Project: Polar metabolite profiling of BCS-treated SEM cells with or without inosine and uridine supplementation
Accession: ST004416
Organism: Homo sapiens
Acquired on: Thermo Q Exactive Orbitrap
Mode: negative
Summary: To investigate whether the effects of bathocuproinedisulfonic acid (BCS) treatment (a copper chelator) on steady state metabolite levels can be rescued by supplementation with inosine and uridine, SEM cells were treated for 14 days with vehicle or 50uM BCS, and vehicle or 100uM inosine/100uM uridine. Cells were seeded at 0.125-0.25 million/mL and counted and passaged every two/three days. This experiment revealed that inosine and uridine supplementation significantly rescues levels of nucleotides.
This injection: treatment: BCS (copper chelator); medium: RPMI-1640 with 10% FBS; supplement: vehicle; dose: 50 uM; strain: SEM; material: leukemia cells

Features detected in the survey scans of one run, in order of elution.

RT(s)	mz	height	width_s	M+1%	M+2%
768	189.963	4.3e4	12	-	-
768	174.965	3.2e4	12	-	-
768	90.971	3.1e4	14	-	-
769	307.031	3.7e5	16	15	-
769	361.023	4.3e4	35	-	-
769	458.907	4.2e4	10	-	-
769	351.021	3.8e4	8	-	-
769	261.966	2.9e4	8	-	-
771	116.984	8.4e5	18	-	-
771	396.971	1.7e5	13	-	-
771	327.857	5.4e4	23	-	-
771	509.059	5.0e4	54	-	-
771	188.970	4.1e4	14	-	-
771	415.052	3.9e4	12	-	-
771	157.027	3.5e4	13	-	-
771	151.041	3.4e4	11	-	-
771	277.020	3.2e4	7	-	-
772	128.037	1.0e6	26	-	-
772	80.965	7.3e5	20	-	-
772	99.009	6.7e5	60	-	-
772	186.989	4.5e4	28	-	-
772	150.021	3.3e4	14	-	-
772	506.991	3.2e4	16	-	-
772	173.083	2.7e4	5	-	-
772	135.047	2.4e4	13	-	-
772	465.069	2.2e4	6	-	-
773	170.995	6.3e4	38	-	-
773	74.994	4.6e4	172	-	-
773	118.006	4.3e4	115	-	-
773	140.000	3.5e4	123	-	-
773	172.971	3.2e4	10	-	-
773	241.218	3.1e4	14	-	-
773	393.068	2.8e4	6	-	-
773	201.982	2.5e4	16	-	-
774	145.016	1.3e6	22	5	-
774	367.052	5.1e5	70	16	-
774	373.022	1.3e5	28	-	-
774	175.019	6.1e4	8	-	-
774	142.016	5.5e4	37	-	-
774	155.019	5.3e4	80	-	-
